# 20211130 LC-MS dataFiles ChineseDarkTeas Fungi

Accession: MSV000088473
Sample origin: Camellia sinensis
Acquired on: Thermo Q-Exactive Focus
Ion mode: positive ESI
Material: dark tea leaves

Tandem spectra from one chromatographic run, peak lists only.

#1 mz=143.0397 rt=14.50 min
56.9652	305
61.0075	50
70.0127	355
78.9973	33
79.0180	999
88.0233	354
97.0078	81
100.1123	35
114.1153	104
120.0238	191

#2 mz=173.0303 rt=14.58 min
78.9972	23
80.9927	51
97.0079	63
99.0035	291
104.0087	55
122.0195	720
126.9986	43
132.0037	246
150.0144	999
173.0307	51

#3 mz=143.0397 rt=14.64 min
56.9652	409
61.0075	86
70.0128	427
78.9972	47
79.0181	999
88.0233	316
97.0079	65
100.1124	43
114.1153	94
120.0237	227

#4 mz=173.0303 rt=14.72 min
78.9971	30
80.9929	57
97.0078	53
99.0034	307
104.0087	59
122.0195	746
132.0038	227
145.0356	26
150.0144	999
173.0305	40

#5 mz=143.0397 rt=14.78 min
56.9652	366
61.0075	85
70.0128	384
78.9973	23
79.0181	999
85.0761	22
88.0234	308
97.0077	45
114.1154	152
120.0240	193

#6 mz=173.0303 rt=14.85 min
78.9972	27
80.9928	47
97.0078	61
99.0035	305
104.0088	62
122.0195	792
126.9983	29
132.0037	225
150.0144	999
173.0304	52

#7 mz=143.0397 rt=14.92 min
56.9652	304
61.0075	54
70.0128	339
79.0181	999
85.0762	33
88.0234	335
97.0078	60
100.1122	29
114.1154	93
120.0238	147

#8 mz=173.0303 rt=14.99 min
80.9928	57
97.0077	68
99.0035	317
104.0088	63
122.0195	734
126.9983	27
132.0038	232
145.0356	28
150.0144	999
173.0302	50

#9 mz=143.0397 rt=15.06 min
56.9653	340
61.0075	70
70.0128	408
78.9973	37
79.0181	999
85.0762	18
88.0233	309
97.0076	17
114.1154	91
120.0238	137

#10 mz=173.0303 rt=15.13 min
78.9971	31
80.9927	57
97.0078	70
99.0035	286
100.1121	29
104.0089	66
122.0195	779
132.0037	224
150.0144	999
173.0302	47

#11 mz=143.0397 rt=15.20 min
56.9652	344
60.9579	15
61.0074	71
70.0128	373
79.0181	999
88.0233	264
97.0076	33
100.1121	15
114.1154	76
120.0239	94

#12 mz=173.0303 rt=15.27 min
78.9971	29
80.9928	60
97.0078	74
99.0035	317
104.0087	72
122.0195	768
132.0038	225
145.0354	33
150.0144	999
173.0306	55

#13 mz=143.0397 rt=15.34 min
56.9652	331
61.0075	54
70.0128	356
78.9973	30
79.0181	999
85.0760	17
88.0234	330
100.1123	14
114.1155	76
120.0238	80

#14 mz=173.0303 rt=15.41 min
80.9929	59
97.0079	59
99.0034	284
104.0088	76
122.0195	802
126.9983	35
132.0038	230
145.0357	32
150.0144	999
173.0302	61

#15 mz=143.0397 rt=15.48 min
56.9652	377
61.0076	60
70.0127	392
79.0180	999
85.0765	33
88.0233	274
97.0080	19
100.1126	42
114.1153	86
120.0240	64

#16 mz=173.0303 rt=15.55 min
80.9927	56
97.0076	65
99.0035	301
104.0088	61
122.0194	748
126.9985	34
132.0036	222
145.0354	29
150.0144	999
173.0302	72

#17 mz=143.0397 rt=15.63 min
56.9652	300
61.0075	75
70.0128	383
79.0180	999
88.0233	214
97.0078	26
100.1121	28
102.0340	22
114.1153	63
120.0238	55

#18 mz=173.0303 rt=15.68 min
80.9929	57
97.0079	59
99.0035	312
100.1122	35
104.0086	64
122.0195	826
132.0037	219
145.0352	28
150.0144	999
173.0302	68

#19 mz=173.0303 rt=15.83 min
78.9972	35
80.9929	38
97.0077	62
99.0034	305
100.1122	42
104.0086	64
122.0194	791
132.0036	217
150.0143	999
173.0301	77

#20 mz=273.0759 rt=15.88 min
68.9974	311
105.0339	999
171.0806	158
197.0609	270
199.0760	220
215.0705	231
227.0704	295
245.0803	135
255.0659	179
273.0746	500

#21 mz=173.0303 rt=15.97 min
80.9928	74
97.0077	57
99.0035	293
100.1121	40
104.0089	62
122.0195	840
126.9983	33
132.0038	253
150.0144	999
173.0303	87

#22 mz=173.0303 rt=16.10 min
80.9927	61
97.0079	72
99.0036	319
100.1121	57
104.0088	81
122.0195	770
132.0037	251
145.0352	52
150.0144	999
173.0299	81

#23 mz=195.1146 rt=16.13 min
60.0900	64
71.9518	112
84.1171	75
110.0707	87
138.0665	363
195.1144	999

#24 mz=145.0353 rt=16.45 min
62.9294	52
78.9972	64
81.0146	80
97.0079	159
99.0035	59
100.1123	81
104.0088	52
121.9664	114
122.0195	999
145.0356	81

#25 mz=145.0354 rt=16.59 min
60.9869	50
62.9293	138
78.9973	51
80.9928	44
81.0145	55
99.0033	39
100.1121	112
104.0088	46
121.9666	270
122.0195	999

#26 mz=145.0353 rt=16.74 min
62.9294	235
78.9972	61
81.0145	141
90.0198	54
97.0079	181
99.0034	70
100.1123	140
121.9664	556
122.0195	999
145.0355	84

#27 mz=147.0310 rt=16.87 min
64.9276	63
78.9972	27
97.0079	72
99.0035	57
106.0043	36
122.0199	29
123.9646	98
124.0152	999
142.0258	152
147.0312	111

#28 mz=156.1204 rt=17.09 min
59.0315	161
62.9902	30
75.0259	36
77.0419	301
85.9573	34
87.0628	76
95.9353	29
105.0733	999
133.1039	241

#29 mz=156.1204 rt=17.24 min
59.0317	101
77.0419	271
87.0626	133
93.0369	25
105.0732	999
115.0935	42
133.1044	286
140.9688	25
146.0523	25

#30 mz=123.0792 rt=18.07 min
81.0699	212
95.1143	238
123.0807	999

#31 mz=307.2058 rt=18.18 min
91.0545	105
105.0702	248
119.0857	121
131.0859	109
143.0858	68
144.0934	65
159.1171	144
219.1178	126
263.1793	113
307.2017	999

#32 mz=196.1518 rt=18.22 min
61.0108	262
73.0470	266
81.0701	212
89.0419	35
91.0576	999
105.0732	104
107.0524	75
155.1250	35
173.1360	724
196.1518	170

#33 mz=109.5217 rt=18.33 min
65.9925	38
72.9373	49
74.9979	166
77.9989	274
87.0043	999
96.0092	64
98.0138	32

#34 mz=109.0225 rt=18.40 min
67.0545	94
67.9961	53
70.9420	34
77.0013	214
81.0699	34
86.0066	999
88.9524	29
95.0119	83
98.0137	30
106.9631	30

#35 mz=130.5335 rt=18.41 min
68.9935	44
72.9372	39
77.9989	311
87.0042	999
90.9480	32
96.0095	55
108.9587	18
110.0201	12
113.9639	362

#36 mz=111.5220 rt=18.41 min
67.9903	215
79.9961	54
88.0045	619
89.0021	747
91.0057	350
97.0096	281
98.0075	366
100.0112	999

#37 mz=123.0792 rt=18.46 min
81.0700	133
82.0528	999
95.9298	58
123.0805	654

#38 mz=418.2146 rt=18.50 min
218.1085	154
219.1163	439
231.1176	255
233.1323	335
277.1592	721
325.1357	123
339.1512	132
351.1526	938
369.1620	999
418.2125	518

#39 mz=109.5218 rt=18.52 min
55.9347	19
65.9925	41
74.9978	183
77.9988	260
79.0474	21
87.0042	999
90.9477	37
96.0096	54
98.0139	34

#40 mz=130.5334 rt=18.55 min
68.9935	52
72.9372	26
77.9989	348
85.0069	16
87.0042	999
90.9478	38
96.0095	25
108.9585	24
110.0202	64
113.9639	324

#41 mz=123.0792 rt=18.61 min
82.0528	999
115.1449	59
123.0812	603

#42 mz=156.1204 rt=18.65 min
59.0315	71
77.0420	331
87.0626	45
93.0368	57
105.0734	999
133.1044	268

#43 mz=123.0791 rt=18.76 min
67.0545	14
81.0700	55
82.0527	999
123.0802	256

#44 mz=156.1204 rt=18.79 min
59.0316	200
62.9903	34
66.0237	30
75.0263	36
77.0420	341
87.0626	56
93.0371	60
105.0732	999
115.0946	50
133.1045	244

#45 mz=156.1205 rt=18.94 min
59.0315	82
62.9901	47
75.0263	44
77.0419	378
87.0627	63
93.0369	109
105.0733	999
115.0945	50
128.0892	105
133.1046	287

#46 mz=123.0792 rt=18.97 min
81.0698	28
82.0527	999
123.0800	161

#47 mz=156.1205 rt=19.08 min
59.0315	68
77.0419	374
87.0627	63
93.0368	126
100.0581	36
105.0732	999
115.0947	52
128.0891	100
133.1046	247
156.1208	41

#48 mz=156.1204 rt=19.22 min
59.0315	84
62.9900	53
77.0419	352
87.0626	77
93.0368	113
98.0477	49
105.0732	999
128.0892	113
133.1045	301
139.0746	46

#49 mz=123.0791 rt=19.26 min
81.0701	23
82.0527	999
123.0800	118

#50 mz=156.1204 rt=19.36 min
59.0315	86
62.9900	48
77.0419	413
87.0626	83
93.0368	113
98.0474	63
105.0732	999
128.0893	104
133.1046	242
139.0743	44

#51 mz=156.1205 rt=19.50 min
59.0315	85
75.0262	58
77.0419	437
87.0625	73
93.0368	119
98.0478	79
105.0732	999
128.0894	119
133.1045	287
139.0743	56

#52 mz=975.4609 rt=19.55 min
83.0492	76
337.0242	73
581.2424	153
637.3057	999
638.3073	565
654.3337	64
659.2875	859
660.2900	425
800.6696	49
960.0612	48

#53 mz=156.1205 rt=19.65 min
59.0316	83
62.9900	55
77.0419	388
87.0626	73
93.0369	114
98.0476	109
105.0732	999
128.0894	111
133.1045	286
139.0742	85

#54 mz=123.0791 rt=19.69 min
79.0543	59
81.0703	46
82.0527	999
111.1038	55
123.0804	209

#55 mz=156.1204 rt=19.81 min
59.0316	219
75.0263	44
77.0419	323
87.0625	76
93.0371	33
98.0477	131
105.0732	999
115.0939	33
133.1042	246
139.0743	62

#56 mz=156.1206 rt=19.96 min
59.0315	85
77.0419	355
87.0626	74
93.0369	95
98.0479	102
105.0733	999
128.0892	114
133.1046	283
139.0745	75
156.1212	61

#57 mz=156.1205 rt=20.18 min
59.0316	71
75.0266	38
77.0419	174
87.0625	42
98.0475	125
105.0732	999
133.1040	249
139.0739	49

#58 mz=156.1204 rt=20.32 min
59.0315	184
75.0265	38
77.0420	255
87.0626	70
93.0365	63
98.0479	279
105.0732	999
117.0972	39
133.1044	265
139.0740	226

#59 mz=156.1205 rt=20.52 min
59.0316	88
75.0263	54
77.0418	405
87.0627	51
93.0369	77
98.0475	299
105.0731	999
110.0713	71
133.1046	351
139.0745	104

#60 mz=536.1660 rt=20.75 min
73.0471	511
91.0576	500
149.0452	237
167.0558	345
266.9995	238
299.0622	999
415.0370	348
503.1086	417
519.1404	280
536.1665	667

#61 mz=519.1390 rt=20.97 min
73.0470	482
91.0575	445
149.0449	207
167.0557	398
266.9992	252
281.0514	178
299.0622	999
344.9766	159
415.0362	320
503.1079	290

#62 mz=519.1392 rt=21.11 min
73.0471	478
91.0576	358
149.0451	198
167.0557	312
266.9995	181
299.0620	999
344.9765	230
359.0283	155
415.0362	276
503.1092	242

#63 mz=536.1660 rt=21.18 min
73.0470	576
91.0576	355
149.0451	319
167.0560	224
266.9994	210
281.0512	244
299.0622	999
503.1073	508
519.1388	375
536.1666	833

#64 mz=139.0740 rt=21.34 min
57.0213	364
58.0293	58
98.0477	999
122.0715	70
139.0746	101

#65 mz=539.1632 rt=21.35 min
73.0470	610
91.0576	464
299.0632	265
300.0638	530
301.0590	498
302.0608	337
418.0352	313
506.1065	631
522.1389	444
539.1649	999

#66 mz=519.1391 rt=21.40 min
73.0470	394
91.0575	619
149.0453	234
167.0556	386
266.9991	279
281.0512	196
299.0619	999
344.9764	223
415.0368	292
503.1079	301

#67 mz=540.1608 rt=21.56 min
73.0470	220
91.0574	483
93.0543	151
167.0556	174
301.0596	443
303.0580	204
419.0334	215
507.1052	378
523.1365	310
540.1629	999

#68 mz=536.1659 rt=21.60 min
73.0471	590
91.0576	221
167.0557	297
266.9995	198
283.0296	223
299.0623	999
415.0368	260
503.1086	340
519.1418	300
536.1652	602

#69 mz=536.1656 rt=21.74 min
73.0470	541
91.0576	451
167.0558	336
266.9995	215
283.0303	278
299.0622	999
415.0354	275
503.1082	336
519.1385	331
536.1669	727

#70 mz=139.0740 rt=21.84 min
57.0214	535
58.0291	185
70.0441	42
98.0476	999
98.0717	37

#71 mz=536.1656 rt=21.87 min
73.0470	479
91.0575	535
149.0451	231
167.0555	400
267.0002	198
299.0617	999
415.0373	339
503.1075	404
519.1413	268
536.1663	718

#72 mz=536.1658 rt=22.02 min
73.0470	612
91.0575	505
149.0447	250
167.0553	408
283.0308	277
299.0622	999
415.0369	359
503.1072	477
519.1387	396
536.1658	879

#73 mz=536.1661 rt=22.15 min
73.0470	365
91.0575	574
167.0555	417
266.9984	199
283.0300	316
299.0619	999
415.0372	269
503.1061	365
519.1387	268
536.1658	782

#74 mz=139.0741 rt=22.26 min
57.0213	166
98.0478	999
127.8579	70

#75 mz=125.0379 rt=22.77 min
60.9581	999
61.0031	94
70.0083	79
72.0093	112
81.0144	833
84.0115	228
84.0445	245
90.0197	260
102.0222	641
120.0326	129

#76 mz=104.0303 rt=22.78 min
60.9581	999
72.0092	237
81.0146	280
90.0196	172

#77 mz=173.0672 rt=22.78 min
80.9927	113
82.0139	274
99.0035	224
100.0246	481
104.0088	134
118.0353	170
122.0194	808
123.0405	117
132.0038	239
150.0145	999

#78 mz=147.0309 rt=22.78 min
60.9869	53
64.9276	105
78.9971	40
99.0035	25
106.0045	40
122.0194	27
123.9646	216
124.0151	999
142.0257	58
147.0312	60

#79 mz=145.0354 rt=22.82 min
60.9868	82
62.9294	296
78.9972	103
80.9927	46
81.0145	77
97.0078	81
103.9555	56
104.0086	71
121.9664	683
122.0194	999

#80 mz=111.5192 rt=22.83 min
67.9902	239
75.9354	41
78.9990	49
79.9968	53
88.0045	947
89.0021	999
91.0068	45
97.0097	367
98.0074	362
100.0116	175

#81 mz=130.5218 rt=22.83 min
67.9352	80
72.9372	37
76.0016	29
77.9989	327
85.0070	218
87.0042	999
90.9479	31
96.0095	44
113.9639	382
126.9722	93

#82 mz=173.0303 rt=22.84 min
60.9869	31
80.9928	130
99.0035	202
104.0088	183
108.9878	48
122.0195	727
126.9983	31
132.0038	317
150.0145	999
173.0307	56

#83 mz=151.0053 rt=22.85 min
68.9524	316
68.9824	324
82.0141	365
86.9929	450
87.0042	206
100.0247	441
105.0034	292
110.0088	203
118.0350	78
128.0195	999

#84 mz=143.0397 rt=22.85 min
56.9652	354
61.0075	75
70.0128	383
79.0181	999
88.0234	265
118.9676	10
120.0236	33

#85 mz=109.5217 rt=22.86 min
59.9611	16
65.9926	114
71.9404	73
72.9373	57
74.9977	235
77.9989	311
84.0029	34
87.0042	999
90.9477	35
96.0095	31

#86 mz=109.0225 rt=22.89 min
67.9351	16
67.9959	45
70.9418	30
74.9977	18
77.0012	279
86.0066	999
88.9525	57
95.0118	73
106.9631	31
109.0225	19

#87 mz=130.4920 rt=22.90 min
68.9934	36
72.9371	37
77.9989	316
85.0070	34
87.0042	999
90.9478	31
96.0094	50
108.9585	20
113.9639	334
126.9721	20

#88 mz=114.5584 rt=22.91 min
53.0188	20
58.9983	27
62.0241	154
71.0293	999
80.0346	129
82.0139	20
94.0453	10
100.0244	18

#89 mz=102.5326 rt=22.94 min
56.9652	999
59.0066	34
61.0075	16
68.0118	212
70.0128	81
77.0170	79
79.0181	287
88.0233	85

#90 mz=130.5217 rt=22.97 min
68.9935	46
72.9372	28
77.9989	416
85.0070	32
87.0042	999
90.9478	38
108.9585	20
110.0202	35
113.9638	309
126.9722	13

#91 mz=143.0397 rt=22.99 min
56.9652	294
61.0075	69
70.0128	413
79.0180	999
88.0233	216
97.0077	22
102.0339	24
120.0238	48

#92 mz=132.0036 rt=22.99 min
88.0044	999
89.0021	394
97.0100	307
98.0075	165
99.0034	179
100.0140	160
115.9642	453
116.9723	79
117.9603	75
122.0194	212

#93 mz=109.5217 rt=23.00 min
65.9926	42
68.9936	60
71.9403	14
72.9373	43
74.9979	86
77.9989	279
86.0066	46
87.0042	999
90.9480	50
96.0098	76

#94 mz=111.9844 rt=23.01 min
59.9304	28
67.9191	22
70.9578	35
70.9914	29
79.9968	117
84.0446	56
84.0804	26
89.0021	999
98.0075	377

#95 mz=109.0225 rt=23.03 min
67.9959	33
70.9422	26
77.0012	181
86.0066	999
88.9524	43
95.0118	52
106.9630	24

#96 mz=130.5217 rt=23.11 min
68.9935	43
72.9373	46
77.9989	298
85.0068	32
87.0042	999
90.9479	26
96.0096	53
108.9584	19
113.9639	332
126.9721	18

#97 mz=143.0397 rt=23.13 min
56.9652	282
60.9579	11
61.0075	72
70.0127	392
79.0180	999
88.0233	161
97.0078	20
102.0340	25
120.0237	43

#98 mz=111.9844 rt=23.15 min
59.9306	21
70.9581	64
79.9964	125
84.0446	136
84.0811	20
88.9526	18
88.9685	48
89.0021	999
98.0074	551
107.0126	26

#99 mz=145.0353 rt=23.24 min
60.9868	59
62.9294	50
78.9972	105
80.9928	37
97.0077	82
99.0035	55
104.0087	59
121.9663	116
122.0194	999
145.0353	37

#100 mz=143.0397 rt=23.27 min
56.9652	296
61.0075	75
70.0128	427
79.0180	999
88.0233	179
97.0077	14
102.0340	37
120.0238	30

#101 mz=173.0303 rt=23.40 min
97.0079	69
99.0035	271
104.0085	71
122.0195	801
132.0038	233
145.0353	60
148.9771	61
149.9804	72
150.0144	999
173.0306	93

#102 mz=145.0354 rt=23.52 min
60.9869	50
62.9294	90
78.9972	83
81.0145	58
97.0078	121
99.0034	54
104.0088	63
121.9664	155
122.0195	999
145.0356	64

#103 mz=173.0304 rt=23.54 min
80.9929	52
97.0079	67
99.0035	310
104.0089	71
122.0195	854
132.0038	220
145.0354	43
148.9771	40
150.0145	999
173.0306	120

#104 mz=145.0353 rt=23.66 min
62.9294	85
78.9972	74
80.9927	39
81.0145	107
97.0078	125
99.0035	54
104.0087	69
121.9663	171
122.0194	999
145.0352	51

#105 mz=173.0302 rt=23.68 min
80.9927	58
97.0078	68
99.0035	300
104.0087	80
122.0194	816
126.9983	39
132.0036	226
145.0355	52
150.0144	999
173.0303	134

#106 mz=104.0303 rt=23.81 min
60.0811	36
60.9581	999
63.0880	26
72.0093	154
81.0144	449
81.0857	25
83.0626	29
87.9306	24
90.0199	179
97.0078	56

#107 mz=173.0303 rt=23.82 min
80.9928	82
97.0079	46
99.0035	302
104.0087	97
122.0195	823
126.9983	40
132.0038	226
145.0352	31
150.0144	999
173.0301	83

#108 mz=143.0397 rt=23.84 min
56.9652	334
61.0075	68
70.0128	396
79.0181	999
88.0234	218
120.0237	13

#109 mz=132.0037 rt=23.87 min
88.0045	999
89.0021	472
97.0097	365
98.0074	215
99.0035	253
100.0146	288
111.0204	101
115.9642	367
117.9596	119
122.0195	599

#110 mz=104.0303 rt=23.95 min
50.9472	23
60.0812	30
60.9580	999
72.0090	198
81.0145	366
90.0197	123
97.0075	140
99.0031	31
100.0268	28

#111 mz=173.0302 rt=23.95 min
78.9971	38
80.9928	75
97.0079	32
99.0034	261
104.0088	89
122.0195	659
126.9983	33
132.0038	224
150.0144	999
173.0301	48

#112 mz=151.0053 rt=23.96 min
68.9523	357
68.9825	236
82.0140	369
86.9930	423
100.0245	568
105.0035	230
110.0087	222
125.8559	42
128.0194	999
146.0302	66

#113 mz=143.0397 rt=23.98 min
56.9652	292
61.0075	87
70.0127	597
79.0180	999
88.0233	57
102.0340	46
120.0237	20

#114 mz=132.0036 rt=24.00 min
78.9992	94
88.0044	999
89.0021	389
97.0097	429
98.0073	148
99.0034	297
100.0146	200
115.9643	330
117.9595	94
122.0194	473

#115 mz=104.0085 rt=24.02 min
57.0420	30
60.9580	999
72.0092	211
72.0231	30
81.0146	423
90.0196	186
97.0078	160
99.0034	44

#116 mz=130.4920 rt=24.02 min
67.9350	125
75.0442	22
76.0017	26
77.9989	350
85.0070	305
87.0043	999
96.0092	32
108.9590	24
113.9639	360
126.9723	156

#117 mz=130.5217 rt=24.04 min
67.9350	105
68.9935	20
77.9989	260
85.0070	193
87.0042	999
90.9478	21
96.0095	76
108.0227	19
113.9640	336
126.9722	142

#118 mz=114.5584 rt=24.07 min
53.0189	18
58.9982	19
62.0241	167
71.0293	999
80.0346	122
82.0139	22
94.0454	12
100.0246	27
